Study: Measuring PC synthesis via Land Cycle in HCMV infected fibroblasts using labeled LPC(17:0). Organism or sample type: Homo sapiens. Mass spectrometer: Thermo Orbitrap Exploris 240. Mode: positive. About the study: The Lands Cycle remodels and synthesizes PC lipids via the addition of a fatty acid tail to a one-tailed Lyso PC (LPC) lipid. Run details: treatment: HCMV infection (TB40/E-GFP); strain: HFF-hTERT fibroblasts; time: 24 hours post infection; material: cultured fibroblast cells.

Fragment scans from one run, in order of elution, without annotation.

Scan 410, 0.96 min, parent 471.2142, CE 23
471.214 100
364.180 21
251.082 20
88.978 20

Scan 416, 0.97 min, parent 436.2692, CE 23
228.969 100
235.019 91
242.266 89
71.910 83
58.064 80
423.769 79

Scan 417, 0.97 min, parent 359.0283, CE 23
228.967 100
202.066 60
78.106 37
307.732 36

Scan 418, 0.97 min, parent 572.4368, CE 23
88.978 100
182.994 90
416.853 88
89.060 82
334.102 82
333.249 82
73.922 75

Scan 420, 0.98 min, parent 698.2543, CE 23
202.089 100
228.961 99
228.974 58
624.634 53
649.506 51
430.923 50
209.122 42

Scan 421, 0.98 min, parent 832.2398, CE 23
355.070 100
299.063 27
239.095 20
221.084 18
228.966 17
202.089 16
415.035 12
281.053 12
429.090 11
359.028 10
525.325 9
107.967 9
149.045 9
423.495 9

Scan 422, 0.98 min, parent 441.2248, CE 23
441.224 100
202.066 6
203.070 4
303.841 4
430.036 4
358.198 4
314.874 3
178.032 3
342.357 3
228.968 3

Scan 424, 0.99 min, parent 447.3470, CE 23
429.146 100
120.020 57
337.770 51
360.950 47
52.058 44
57.061 42
102.072 42

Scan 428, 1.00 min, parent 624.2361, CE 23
228.966 100
383.131 50
118.979 50
277.779 49
150.901 48
449.258 46
230.239 45
328.684 41

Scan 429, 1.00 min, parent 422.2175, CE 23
228.972 100
228.958 79
158.155 54
88.978 49
101.105 45
58.924 42
414.330 42
373.853 40

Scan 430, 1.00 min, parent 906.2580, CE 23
429.090 100
355.070 39
683.044 35
260.946 33
355.708 31
725.633 31
161.952 31
859.281 30
802.708 29
295.022 29

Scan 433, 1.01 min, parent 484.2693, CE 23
484.276 100
202.089 43
228.965 40
216.825 24
88.978 24
72.915 24
55.951 23
261.822 23
171.873 22
262.714 21

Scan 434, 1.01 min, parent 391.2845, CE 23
52.036 100
81.359 88
52.649 82
228.964 82
187.636 81
172.324 81
59.254 81
149.654 80
50.086 79
73.056 75
122.346 72
82.541 68
71.277 67

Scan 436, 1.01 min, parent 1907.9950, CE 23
202.078 100
345.773 31
501.597 31
518.417 29
669.208 28
202.015 28
439.422 27
332.058 27
343.486 26
328.637 25

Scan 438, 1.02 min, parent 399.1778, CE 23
399.178 100
202.078 12
203.082 5
228.967 3
304.176 2
386.471 2
255.953 2
374.445 2
104.023 2
352.317 2

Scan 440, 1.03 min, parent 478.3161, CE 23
202.077 100
228.964 39
332.653 19
397.480 19
88.979 19
305.987 16
76.095 16

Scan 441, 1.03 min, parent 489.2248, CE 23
489.225 100
202.078 30
228.963 9
373.448 6
135.919 5
211.085 5
170.962 5

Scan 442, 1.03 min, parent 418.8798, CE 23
202.078 100
203.083 22
113.433 21
283.894 19
281.669 18

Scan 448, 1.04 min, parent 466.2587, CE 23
202.078 100
222.966 28
288.720 23
147.929 23
116.134 23
73.002 21

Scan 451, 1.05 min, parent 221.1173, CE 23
221.117 100
202.078 21
90.977 14
75.994 4
127.931 4

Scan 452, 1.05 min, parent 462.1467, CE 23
202.078 100
203.082 24
435.163 21
108.961 21
172.820 16

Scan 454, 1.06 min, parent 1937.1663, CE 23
202.078 100
779.634 28
1332.848 26
1312.607 25
617.185 25
1062.104 24
178.728 24
155.896 23
1093.344 23
549.832 23
152.243 21
200.059 20
179.204 20

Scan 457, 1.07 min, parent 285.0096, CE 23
128.013 100
209.902 86
165.201 85
126.043 84
201.907 80
129.059 79
88.978 77
184.951 77
251.811 76
65.011 75

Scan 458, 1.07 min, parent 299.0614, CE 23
235.058 100

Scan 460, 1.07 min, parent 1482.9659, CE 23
202.066 100
228.966 67
322.768 58
424.953 55
1392.688 54
1446.697 53
412.072 51
712.496 51
271.181 49
156.111 44

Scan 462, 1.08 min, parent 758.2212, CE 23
299.061 100
503.108 69
429.089 64
355.070 50
359.028 46
415.037 37
281.051 34
239.096 24
221.085 21
295.103 12
149.045 12
225.043 12
341.019 11
228.966 10

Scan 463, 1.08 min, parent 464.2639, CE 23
119.154 100
141.111 97
57.077 96
357.890 95
176.175 95
228.959 89
447.543 85
316.866 82

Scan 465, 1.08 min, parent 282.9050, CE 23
202.066 100
228.963 55
238.989 48

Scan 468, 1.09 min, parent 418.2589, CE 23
202.066 100
228.967 95
259.845 48
52.963 46
209.934 45
286.048 44
73.059 44
330.058 43
324.969 42
209.812 41

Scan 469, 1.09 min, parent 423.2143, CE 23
423.214 100
228.968 16
122.898 7
187.917 6
71.939 6
389.132 6
122.904 6
285.020 6
81.973 6
126.894 5

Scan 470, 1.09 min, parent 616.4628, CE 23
228.962 100
202.066 99
551.230 47
183.141 41
344.946 39

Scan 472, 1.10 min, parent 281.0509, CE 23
281.051 100
264.810 23
61.956 20
54.969 19
79.055 18
103.135 18
209.762 18
215.091 17

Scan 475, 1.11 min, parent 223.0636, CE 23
223.063 100
80.910 13

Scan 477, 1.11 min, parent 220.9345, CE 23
90.977 100
202.066 39
162.034 30
135.931 26
94.867 24
98.103 23
87.938 22

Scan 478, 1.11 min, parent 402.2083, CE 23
380.920 100
211.019 79
82.946 79
210.768 78
212.853 77

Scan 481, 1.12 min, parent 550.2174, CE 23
265.822 100
406.981 97
146.907 97
108.968 95
74.049 93
228.963 92
488.800 92
64.924 87
515.989 85

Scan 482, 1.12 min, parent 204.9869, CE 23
204.987 100
88.978 17
110.934 9

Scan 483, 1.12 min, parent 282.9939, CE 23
228.959 100
202.060 78
226.995 70
252.074 59
214.250 57
66.981 55

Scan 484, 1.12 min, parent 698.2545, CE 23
117.107 100
619.140 88
314.975 88
148.972 86
480.225 84
155.122 81
480.269 81

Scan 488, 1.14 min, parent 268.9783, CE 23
228.972 100
228.957 93
54.727 64
68.986 54
161.214 53
140.649 52
67.302 51
70.612 50

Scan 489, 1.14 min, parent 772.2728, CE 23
202.089 100
228.968 83
188.229 53
212.814 51
393.959 50
172.056 47
107.125 44
284.077 44

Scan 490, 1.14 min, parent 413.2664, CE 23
413.266 100
56.000 17
228.968 16
232.061 14
76.101 14
314.838 14
207.171 14
278.936 13

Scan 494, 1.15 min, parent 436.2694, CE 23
228.960 100
65.080 75
104.932 73
88.978 68
138.011 65
196.037 65
51.971 65
228.972 64
244.294 64
76.933 64

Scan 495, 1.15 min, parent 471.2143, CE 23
471.214 100
430.924 13
387.690 13
53.516 13
152.488 12
180.730 11
115.573 11
51.364 11

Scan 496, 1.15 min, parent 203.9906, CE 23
203.990 100
202.065 32
124.123 20
94.002 18
73.017 18
126.031 17

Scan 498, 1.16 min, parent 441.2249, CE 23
441.224 100
228.962 21
202.089 7
104.122 4
84.116 4

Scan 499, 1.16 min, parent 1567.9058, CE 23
228.961 100
1478.489 85
708.480 82
1182.778 79
864.422 74
943.582 73
331.784 71
231.704 68
180.331 64

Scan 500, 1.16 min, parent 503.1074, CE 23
299.061 100
415.037 73
359.029 59
149.045 53
281.051 33
62.000 26
280.775 25
469.417 24

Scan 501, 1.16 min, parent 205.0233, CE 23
205.023 100
88.978 13

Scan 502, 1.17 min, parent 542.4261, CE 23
65.934 100
143.066 96
169.930 92
142.240 85

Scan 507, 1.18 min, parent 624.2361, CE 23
228.961 100
534.807 85
521.103 80
88.978 74
567.612 71
474.814 70
82.962 66

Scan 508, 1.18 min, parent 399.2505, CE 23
284.722 100
60.898 91
336.825 81

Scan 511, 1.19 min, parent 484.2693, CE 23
484.276 100
202.066 47
228.958 35
228.971 31
158.843 26
443.141 23
437.952 22
277.293 22
274.873 20

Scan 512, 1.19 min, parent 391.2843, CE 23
228.971 100
121.004 86
228.959 84
290.223 84
58.956 80
86.099 78
88.978 77
294.903 72
197.044 71

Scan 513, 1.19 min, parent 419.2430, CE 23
348.212 100
228.963 98
143.847 93
116.040 89
60.980 88
95.890 86
275.256 85
218.079 82
147.840 78

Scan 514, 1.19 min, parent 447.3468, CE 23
429.146 100
364.321 66
228.972 61
364.148 53
126.039 47
75.883 46
151.849 46
88.978 45

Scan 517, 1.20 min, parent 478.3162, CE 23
64.018 100
103.888 88
113.933 88
358.316 85
86.090 84

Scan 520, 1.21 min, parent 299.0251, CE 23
225.128 100
228.963 69
59.911 45
216.213 43
62.921 41

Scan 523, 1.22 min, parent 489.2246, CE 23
489.225 100
228.969 12
111.858 7
199.775 6
117.148 6
166.867 6
325.150 6
211.989 6
84.034 6
228.954 5
98.851 5
125.036 5

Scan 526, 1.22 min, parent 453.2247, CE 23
453.226 100
228.966 38
261.882 33
136.838 29
213.969 27

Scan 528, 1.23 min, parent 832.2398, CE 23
355.070 100
299.062 33
415.037 25
429.089 21
239.095 18
281.051 16
228.968 14
221.085 14
112.052 9
783.083 9
98.967 9
196.999 9
376.923 9

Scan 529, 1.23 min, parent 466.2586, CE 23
228.962 100
440.845 31
67.051 30
425.050 29
174.019 28
76.921 28
302.117 26
80.115 26
170.118 25
146.016 25
54.971 25

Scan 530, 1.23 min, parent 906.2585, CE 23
429.088 100
355.071 76
228.960 61
407.344 52
266.950 51
228.972 50
240.921 50
526.136 49
269.240 49
575.363 45

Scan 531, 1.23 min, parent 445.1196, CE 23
202.089 100
333.868 49
411.158 47
66.035 46
315.109 45

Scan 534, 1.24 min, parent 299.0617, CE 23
202.089 100
228.962 65
225.128 64
299.063 63
126.884 61
56.999 59
52.940 54
64.073 48

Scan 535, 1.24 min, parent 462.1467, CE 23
202.066 100
228.969 72
348.076 62
296.221 62
199.134 58
108.891 53
240.920 51

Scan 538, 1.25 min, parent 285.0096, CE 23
56.942 100
76.890 88
111.146 86

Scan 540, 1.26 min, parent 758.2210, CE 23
299.062 100
429.089 67
503.106 60
355.070 53
415.036 45
359.029 39
281.050 39
239.095 24
221.085 18
149.045 13
167.056 12
228.966 12
758.219 11
341.018 11

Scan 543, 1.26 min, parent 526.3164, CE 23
228.965 100
110.485 15
235.813 14
113.822 14
58.631 13
177.757 13
68.639 12
126.735 12

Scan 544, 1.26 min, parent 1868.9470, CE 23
736.102 100
313.088 85
1754.317 83
372.491 81
469.003 79
324.710 74
444.725 72
316.771 66

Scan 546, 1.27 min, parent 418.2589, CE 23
228.960 100
191.909 85
81.071 79
186.938 74
196.911 74
329.400 73
304.227 71
52.050 70

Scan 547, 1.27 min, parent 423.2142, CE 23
423.214 100
177.097 7
70.921 7
309.175 7
167.213 6
110.111 6

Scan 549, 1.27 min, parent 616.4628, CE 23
202.089 100
228.964 77
104.864 66
261.303 59
90.088 58

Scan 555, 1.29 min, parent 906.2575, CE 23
202.078 100
228.963 27
203.083 25
429.089 25
745.729 23
500.884 21
147.032 19

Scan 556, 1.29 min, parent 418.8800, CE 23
202.078 100
287.691 27
381.420 27
153.911 22
321.925 22
119.128 22
354.700 21
259.857 19
177.210 18

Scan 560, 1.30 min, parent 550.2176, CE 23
202.078 100
535.121 18
512.190 17
104.849 16
526.144 15
457.008 15
111.068 14
181.138 14
429.674 14
351.430 13
97.961 13

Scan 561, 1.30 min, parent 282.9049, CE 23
202.078 100
170.827 21
259.028 19
245.038 18
73.878 18

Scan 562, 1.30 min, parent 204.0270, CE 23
204.027 100
202.078 79
58.930 10
191.075 10

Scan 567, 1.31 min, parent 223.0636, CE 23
202.078 100
223.063 90
203.082 15
129.832 13
199.071 13
176.785 13

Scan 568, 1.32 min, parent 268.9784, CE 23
202.078 100
158.140 16
128.022 16
181.800 15

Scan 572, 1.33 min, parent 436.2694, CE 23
60.898 100
177.017 97
240.269 92
287.031 89
272.108 88
336.663 85
231.831 84
279.709 84
195.790 81
365.819 79

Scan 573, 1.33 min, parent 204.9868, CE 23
204.987 100
88.978 29
55.960 13
127.002 11

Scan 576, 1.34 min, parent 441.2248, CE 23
441.224 100
228.963 4
155.061 4
197.003 4
338.419 4
97.134 3
61.921 3

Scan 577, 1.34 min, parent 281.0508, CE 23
281.051 100
94.339 25
67.116 25
104.483 24
71.918 23
151.228 21
65.191 21
119.206 21

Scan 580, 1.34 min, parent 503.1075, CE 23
415.037 100
299.062 91
281.052 55
364.921 30
149.045 25
73.976 25
134.072 22
68.910 21

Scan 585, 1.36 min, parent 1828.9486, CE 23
814.553 100
1097.866 95
206.402 93
260.687 90
150.565 90
526.582 88
273.738 83
238.925 82
225.178 80
294.308 78

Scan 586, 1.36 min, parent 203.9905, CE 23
203.990 100
123.921 16
166.075 14
55.966 13

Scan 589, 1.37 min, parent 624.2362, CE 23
228.961 100
202.087 68
138.822 57
282.827 57
315.745 55
103.993 53
216.150 51

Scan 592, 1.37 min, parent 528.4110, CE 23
202.089 100
107.112 57
101.106 56
284.123 54
450.414 52

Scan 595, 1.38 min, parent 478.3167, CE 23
203.809 100
228.963 98
142.099 95
145.178 95
81.885 90
431.186 85
252.021 84

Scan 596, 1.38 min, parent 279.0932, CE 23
279.093 100
202.089 9
159.018 6
133.962 6
156.123 5
172.184 5
